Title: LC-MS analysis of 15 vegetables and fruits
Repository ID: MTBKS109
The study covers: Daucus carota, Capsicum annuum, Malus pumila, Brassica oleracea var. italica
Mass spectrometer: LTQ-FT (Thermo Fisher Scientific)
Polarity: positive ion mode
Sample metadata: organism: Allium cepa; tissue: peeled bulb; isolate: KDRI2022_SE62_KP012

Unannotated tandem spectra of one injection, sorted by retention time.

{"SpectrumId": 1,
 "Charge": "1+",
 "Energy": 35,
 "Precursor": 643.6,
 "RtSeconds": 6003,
 "Mz": [308.2, 335.4, 336.4, 337.2, 371.9, 552.5, 625.4, 643.6],
 "h": [7, 100, 24, 7, 3, 3, 22, 8]}

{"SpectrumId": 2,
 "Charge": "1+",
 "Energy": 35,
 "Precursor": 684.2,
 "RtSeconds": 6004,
 "Mz": [221.0, 267.0, 281.1, 325.1, 341.0, 355.0, 358.7, 429.0, 444.9, 625.4],
 "h": [4, 6, 4, 7, 66, 20, 6, 100, 4, 4]}

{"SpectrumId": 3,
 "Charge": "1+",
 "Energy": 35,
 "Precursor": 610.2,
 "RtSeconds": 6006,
 "Mz": [221.1, 222.1, 266.9, 268.0, 281.0, 282.1, 355.1, 356.0, 370.9, 371.9, 577.8],
 "h": [6, 3, 25, 12, 11, 7, 100, 81, 4, 4, 4]}

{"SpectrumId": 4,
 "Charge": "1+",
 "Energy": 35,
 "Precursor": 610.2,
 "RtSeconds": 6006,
 "Mz": [221.0, 222.0, 223.1, 267.0, 268.0, 269.1, 281.0, 282.0, 283.0, 355.1, 356.0, 357.0, 371.0, 372.0, 373.0, 577.7, 578.8],
 "h": [9, 4, 3, 25, 16, 13, 14, 9, 8, 100, 99, 88, 4, 5, 5, 3, 5]}

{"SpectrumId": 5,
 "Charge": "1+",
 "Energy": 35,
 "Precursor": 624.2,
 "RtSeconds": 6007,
 "Mz": [188.9, 220.8, 267.0, 269.2, 281.0, 285.0, 303.1, 310.3, 340.5, 355.0, 369.5, 371.2, 379.2, 423.4, 427.1, 435.4, 439.4, 443.0, 449.5, 460.3, 501.4, 542.7, 543.5, 549.4, 556.0, 557.6, 569.5, 574.5, 575.5, 577.8, 580.3, 587.2, 592.8, 600.8, 605.5, 606.4],
 "h": [3, 5, 8, 7, 4, 7, 4, 3, 6, 100, 4, 11, 3, 5, 5, 5, 5, 5, 8, 5, 4, 6, 5, 7, 4, 5, 7, 6, 4, 5, 3, 5, 11, 4, 43, 28]}

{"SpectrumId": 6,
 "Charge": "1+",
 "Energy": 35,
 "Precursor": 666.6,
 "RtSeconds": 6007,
 "Mz": [214.8, 279.2, 311.5, 326.2, 327.1, 341.2, 355.3, 357.1, 358.4, 365.2, 369.0, 399.5, 403.5, 417.3, 425.1, 429.0, 433.2, 438.1, 476.8, 481.5, 498.1, 508.4, 521.4, 530.4, 537.0, 576.0, 593.4, 599.4, 604.1, 618.4, 621.7, 623.1, 631.2, 639.2, 648.6, 649.5],
 "h": [9, 16, 23, 13, 12, 9, 8, 9, 17, 13, 14, 13, 16, 18, 12, 14, 9, 13, 8, 10, 12, 11, 18, 11, 11, 15, 17, 14, 38, 11, 23, 8, 15, 11, 41, 100]}

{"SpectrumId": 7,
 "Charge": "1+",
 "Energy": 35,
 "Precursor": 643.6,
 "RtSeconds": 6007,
 "Mz": [308.4, 335.3, 336.3, 337.2, 371.3, 625.4, 643.6],
 "h": [8, 100, 42, 6, 3, 6, 4]}

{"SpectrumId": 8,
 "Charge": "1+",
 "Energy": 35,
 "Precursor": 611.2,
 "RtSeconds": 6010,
 "Mz": [221.1, 267.1, 268.0, 281.0, 282.0, 355.1, 356.0, 370.9, 371.9, 577.9],
 "h": [7, 20, 9, 12, 6, 100, 68, 4, 4, 3]}

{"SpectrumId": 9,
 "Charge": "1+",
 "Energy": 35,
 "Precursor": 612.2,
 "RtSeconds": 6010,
 "Mz": [221.0, 222.0, 251.0, 267.0, 268.1, 269.0, 281.0, 282.1, 283.1, 355.0, 356.0, 357.1, 370.9, 372.0, 372.9, 578.9],
 "h": [7, 3, 3, 29, 16, 15, 15, 9, 7, 95, 100, 83, 5, 7, 4, 4]}

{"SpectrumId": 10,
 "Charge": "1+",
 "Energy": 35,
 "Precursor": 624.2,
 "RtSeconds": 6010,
 "Mz": [227.2, 267.0, 274.3, 281.0, 283.1, 310.3, 351.2, 353.4, 355.0, 376.3, 391.2, 405.0, 407.8, 416.4, 443.0, 461.1, 467.2, 511.5, 525.4, 533.9, 545.0, 547.5, 549.3, 550.4, 551.4, 560.4, 567.2, 574.4, 575.6, 577.1, 587.6, 592.5, 593.1, 595.6, 605.4, 606.5],
 "h": [4, 14, 4, 19, 5, 9, 7, 7, 100, 5, 5, 5, 5, 5, 5, 5, 5, 5, 12, 6, 5, 6, 14, 8, 4, 4, 11, 4, 9, 4, 10, 12, 6, 11, 60, 30]}

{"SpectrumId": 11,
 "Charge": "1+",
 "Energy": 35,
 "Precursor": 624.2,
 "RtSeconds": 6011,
 "Mz": [195.0, 267.2, 272.1, 281.0, 285.3, 292.6, 313.0, 355.1, 356.1, 370.9, 372.5, 373.3, 375.0, 388.9, 391.0, 393.4, 413.4, 421.4, 463.3, 491.2, 492.4, 505.2, 551.2, 554.4, 562.5, 564.7, 575.4, 579.6, 580.5, 589.3, 590.6, 593.2, 606.5, 607.4],
 "h": [4, 8, 3, 7, 4, 3, 5, 32, 15, 7, 11, 100, 4, 3, 43, 4, 3, 3, 4, 4, 4, 3, 10, 6, 4, 4, 17, 3, 5, 13, 6, 19, 35, 25]}

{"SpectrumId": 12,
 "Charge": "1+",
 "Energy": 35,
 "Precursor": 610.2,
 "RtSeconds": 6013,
 "Mz": [221.0, 267.0, 268.0, 281.1, 282.1, 355.1, 356.0, 370.9, 372.0, 577.9],
 "h": [8, 22, 11, 9, 5, 100, 76, 4, 3, 4]}
